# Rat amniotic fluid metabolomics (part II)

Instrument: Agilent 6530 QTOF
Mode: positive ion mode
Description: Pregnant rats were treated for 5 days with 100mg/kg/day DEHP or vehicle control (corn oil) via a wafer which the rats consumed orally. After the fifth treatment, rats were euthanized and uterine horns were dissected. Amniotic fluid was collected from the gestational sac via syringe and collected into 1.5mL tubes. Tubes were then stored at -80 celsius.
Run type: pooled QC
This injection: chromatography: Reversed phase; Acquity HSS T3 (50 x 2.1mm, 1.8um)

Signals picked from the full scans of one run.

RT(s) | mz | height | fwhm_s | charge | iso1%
307 | 116.028 | 2.1e3 | 65 | - | -
308 | 129.979 | 3.0e3 | 10 | - | -
308 | 141.089 | 3.3e3 | 4 | - | -
308 | 129.984 | 3.1e3 | 5 | - | -
308 | 203.060 | 2.3e3 | 6 | - | -
309 | 259.090 | 3.5e3 | 3 | - | -
309 | 127.986 | 1.9e3 | 20 | - | -
312 | 182.994 | 3.5e3 | 3 | - | -
313 | 261.134 | 6.9e3 | 4 | - | -
314 | 178.131 | 2.0e3 | 19 | - | -
315 | 161.073 | 2.2e3 | 5 | - | -
317 | 93.055 | 7.7e3 | 7 | - | -
317 | 140.169 | 2.8e3 | 7 | - | -
317 | 274.084 | 2.5e3 | 7 | - | -
317 | 159.008 | 2.3e3 | 9 | - | -
317 | 218.035 | 1.9e3 | 8 | - | -
321 | 110.017 | 4.8e3 | 16 | - | -
321 | 194.127 | 3.6e3 | 16 | - | -
323 | 144.007 | 2.9e3 | 18 | - | -
323 | 127.994 | 2.0e3 | 12 | - | -
325 | 194.123 | 4.2e3 | 7 | - | -
325 | 118.087 | 3.2e3 | 246 | - | -
325 | 181.090 | 5.3e3 | 4 | 1 | 15
325 | 251.057 | 4.6e3 | 5 | 1 | 30
325 | 129.986 | 3.0e3 | 5 | - | -
326 | 185.007 | 2.0e3 | 14 | - | -
326 | 143.043 | 1.9e3 | 18 | - | -
326 | 170.028 | 9.0e3 | 10 | - | -
326 | 182.993 | 4.1e3 | 12 | - | -
327 | 126.992 | 7.7e3 | 17 | - | -
328 | 295.157 | 2.7e3 | 6 | - | -
329 | 167.021 | 1.0e4 | 23 | - | -
330 | 61.012 | 2.1e3 | 7 | - | -
332 | 159.003 | 3.1e3 | 18 | - | -
333 | 185.001 | 2.1e3 | 9 | - | -
334 | 184.999 | 2.1e3 | 7 | - | -
334 | 151.039 | 2.5e3 | 65 | - | -
335 | 197.130 | 1.1e4 | 4 | 1 | 13
336 | 216.066 | 2.9e3 | 6 | - | -
338 | 537.255 | 2.8e3 | 10 | - | -
339 | 281.103 | 2.8e3 | 4 | 1 | 16
339 | 85.047 | 2.0e3 | 29 | - | -
340 | 158.997 | 2.7e3 | 2 | - | -
340 | 537.503 | 2.4e3 | 15 | - | -
342 | 212.087 | 2.3e3 | 6 | - | -
345 | 129.982 | 3.7e3 | 16 | - | -
345 | 229.060 | 1.9e3 | 4 | - | -
347 | 334.142 | 6.3e3 | 10 | 1 | 24
347 | 178.124 | 1.9e3 | 100 | - | -
347 | 185.000 | 2.0e3 | 12 | - | -
348 | 158.998 | 2.9e3 | 6 | 1 | 13
348 | 116.070 | 2.1e3 | 170 | - | -
353 | 86.099 | 2.8e3 | 133 | - | -
355 | 129.981 | 3.7e3 | 6 | - | -
356 | 184.998 | 2.4e3 | 10 | - | -
359 | 201.112 | 1.9e3 | 4 | - | -
360 | 305.159 | 6.7e3 | 5 | 1 | 13
360 | 423.263 | 1.9e3 | 9 | - | -
366 | 379.195 | 3.7e3 | 4 | 1 | 20
366 | 217.038 | 2.0e3 | 5 | - | -
367 | 263.140 | 2.1e3 | 29 | - | -
367 | 195.113 | 2.0e3 | 3 | - | -
368 | 61.009 | 2.4e3 | 9 | - | -
368 | 217.041 | 1.9e3 | 6 | - | -
370 | 127.987 | 2.3e3 | 45 | - | -
370 | 221.109 | 1.9e3 | 5 | - | -
372 | 184.998 | 2.4e3 | 18 | - | -
374 | 143.034 | 2.4e3 | 91 | - | -
376 | 267.081 | 5.7e3 | 8 | 1 | 13
376 | 162.540 | 3.5e3 | 7 | - | -
376 | 246.104 | 1.9e3 | 7 | - | -
377 | 170.990 | 1.9e3 | 37 | - | -
378 | 127.986 | 2.4e3 | 14 | - | -
378 | 203.140 | 2.2e3 | 4 | - | -
379 | 160.133 | 5.8e3 | 5 | 1 | 15
380 | 61.008 | 2.2e3 | 8 | - | -
380 | 127.041 | 2.0e3 | 5 | - | -
381 | 171.099 | 6.5e3 | 7 | 1 | 9
381 | 385.127 | 3.5e3 | 6 | 1 | 30
382 | 217.039 | 2.1e3 | 9 | - | -
384 | 185.001 | 2.2e3 | 9 | - | -
388 | 233.092 | 3.6e3 | 7 | 1 | 19
388 | 273.085 | 2.1e3 | 3 | - | -
389 | 185.128 | 2.3e3 | 4 | - | -
390 | 136.042 | 2.0e3 | 26 | - | -
392 | 128.987 | 2.6e3 | 69 | - | -
394 | 184.997 | 2.4e3 | 12 | - | -
395 | 171.100 | 3.2e3 | 5 | - | -
395 | 369.132 | 4.5e3 | 8 | 1 | 25
395 | 182.565 | 3.1e3 | 8 | - | -
396 | 329.139 | 3.9e3 | 7 | - | -
397 | 259.086 | 4.7e3 | 5 | - | -
397 | 155.038 | 3.3e3 | 4 | - | -
397 | 118.552 | 2.3e3 | 5 | - | -
397 | 139.112 | 8.4e3 | 5 | 1 | 17
397 | 127.558 | 5.0e3 | 5 | - | -
397 | 59.050 | 2.9e3 | 4 | - | -
398 | 371.241 | 2.2e3 | 4 | - | -
398 | 109.548 | 2.0e3 | 4 | - | -
400 | 263.124 | 2.1e3 | 4 | - | -
400 | 263.128 | 2.4e3 | 5 | - | -
404 | 183.066 | 3.0e3 | 8 | - | -
406 | 128.989 | 1.9e3 | 4 | - | -
406 | 143.998 | 3.6e3 | 46 | - | -
408 | 170.990 | 2.0e3 | 66 | - | -
409 | 196.095 | 2.2e3 | 7 | - | -
410 | 246.020 | 2.3e3 | 6 | - | -
411 | 136.039 | 1.9e3 | 4 | - | -
412 | 255.128 | 6.6e3 | 5 | 1 | 16
413 | 184.997 | 2.5e3 | 27 | - | -
413 | 149.004 | 2.6e3 | 127 | - | -
415 | 197.114 | 2.2e3 | 5 | - | -
416 | 207.100 | 2.7e3 | 5 | - | -
418 | 215.130 | 2.9e3 | 5 | - | -
420 | 143.032 | 1.9e3 | 4 | - | -
422 | 349.184 | 7.5e3 | 5 | 1 | 21
422 | 260.186 | 4.5e3 | 6 | 1 | 18
424 | 297.139 | 4.6e3 | 4 | 1 | 20
424 | 299.155 | 3.9e3 | 5 | 1 | 20
427 | 127.988 | 2.1e3 | 6 | - | -
429 | 196.095 | 6.1e3 | 6 | - | -
429 | 127.041 | 2.5e3 | 5 | - | -
429 | 174.113 | 3.8e3 | 6 | - | -
434 | 263.126 | 2.6e3 | 5 | - | -
435 | 136.038 | 2.0e3 | 6 | - | -
436 | 215.125 | 6.6e3 | 5 | 1 | 13
438 | 151.037 | 2.4e3 | 103 | - | -
438 | 242.175 | 2.5e3 | 5 | - | -
443 | 459.129 | 2.1e3 | 4 | 1 | 27
443 | 219.100 | 2.0e3 | 5 | 1 | 19
444 | 203.079 | 4.4e3 | 6 | 2 | 25
444 | 182.566 | 8.1e3 | 6 | 2 | 27
444 | 329.140 | 8.0e3 | 6 | 1 | 22
444 | 311.129 | 3.7e3 | 5 | 1 | 27
444 | 284.137 | 2.2e3 | 7 | - | -
445 | 283.134 | 1.0e4 | 6 | 1 | 21
445 | 426.124 | 4.0e3 | 6 | 1 | 27
446 | 143.998 | 3.5e3 | 22 | - | -
446 | 215.126 | 3.0e3 | 7 | - | -
446 | 127.986 | 2.7e3 | 86 | - | -
448 | 143.999 | 3.9e3 | 11 | - | -
448 | 136.040 | 2.0e3 | 15 | - | -
451 | 182.985 | 5.0e3 | 139 | - | -
452 | 143.033 | 2.2e3 | 81 | - | -
454 | 184.995 | 2.8e3 | 42 | - | -
455 | 167.104 | 1.1e4 | 6 | 1 | 13
456 | 127.112 | 2.9e3 | 5 | - | -
456 | 134.040 | 2.0e3 | 59 | - | -
457 | 181.086 | 3.0e3 | 7 | - | -
457 | 170.988 | 2.2e3 | 24 | - | -
457 | 377.148 | 3.5e3 | 4 | - | -
458 | 147.058 | 5.8e3 | 6 | 1 | 16
459 | 144.985 | 1.9e3 | 32 | - | -
460 | 211.144 | 9.1e3 | 5 | 1 | 15
461 | 211.145 | 8.1e3 | 4 | 1 | 16
461 | 166.085 | 1.9e3 | 9 | - | -
461 | 362.242 | 4.8e3 | 9 | 1 | 24
462 | 208.098 | 4.5e3 | 6 | - | -
462 | 230.078 | 4.1e3 | 6 | 1 | 18
464 | 129.983 | 4.5e3 | 117 | - | -
468 | 116.030 | 2.3e3 | 201 | - | -
473 | 184.995 | 3.1e3 | 10 | - | -
473 | 211.142 | 2.6e3 | 6 | - | -
474 | 239.091 | 4.5e3 | 4 | 1 | 17
477 | 393.211 | 6.8e3 | 4 | 1 | 17
477 | 194.118 | 5.3e3 | 169 | - | -
478 | 151.038 | 2.1e3 | 4 | - | -
478 | 222.960 | 1.9e3 | 141 | - | -
479 | 184.997 | 2.7e3 | 4 | - | -
481 | 129.982 | 4.4e3 | 52 | - | -
481 | 116.984 | 2.3e3 | 98 | - | -
482 | 184.993 | 2.9e3 | 9 | - | -
483 | 231.091 | 1.9e3 | 4 | - | -
486 | 211.144 | 6.4e3 | 4 | 1 | 16
487 | 282.012 | 2.4e3 | 6 | 1 | 17
487 | 151.037 | 2.3e3 | 27 | - | -
487 | 128.988 | 2.2e3 | 4 | - | -
489 | 253.102 | 2.1e3 | 4 | - | -
490 | 275.079 | 3.8e3 | 5 | 1 | 22
491 | 184.996 | 2.9e3 | 17 | - | -
491 | 209.127 | 1.9e3 | 5 | - | -
492 | 97.971 | 2.8e3 | 224 | - | -
492 | 167.106 | 2.3e3 | 4 | - | -
492 | 142.052 | 3.1e3 | 4 | - | -
493 | 225.111 | 5.5e3 | 5 | - | -
493 | 204.123 | 2.9e3 | 7 | 1 | 23
498 | 219.099 | 1.1e4 | 5 | 1 | 18
498 | 115.959 | 2.0e3 | 197 | - | -
499 | 184.993 | 3.1e3 | 12 | - | -
500 | 746.386 | 2.2e3 | 5 | 2 | 93
501 | 383.183 | 2.2e3 | 4 | 2 | 48
501 | 222.960 | 1.9e3 | 12 | - | -
504 | 176.072 | 2.7e3 | 6 | - | -
506 | 116.982 | 1.9e3 | 4 | - | -
507 | 466.217 | 3.4e3 | 4 | - | -
509 | 412.210 | 4.1e3 | 7 | 1 | 30
509 | 434.189 | 2.0e3 | 5 | - | -
509 | 731.239 | 7.8e3 | 7 | 1 | 46
509 | 190.089 | 6.4e3 | 8 | 2 | 30
509 | 483.122 | 3.0e3 | 7 | - | -
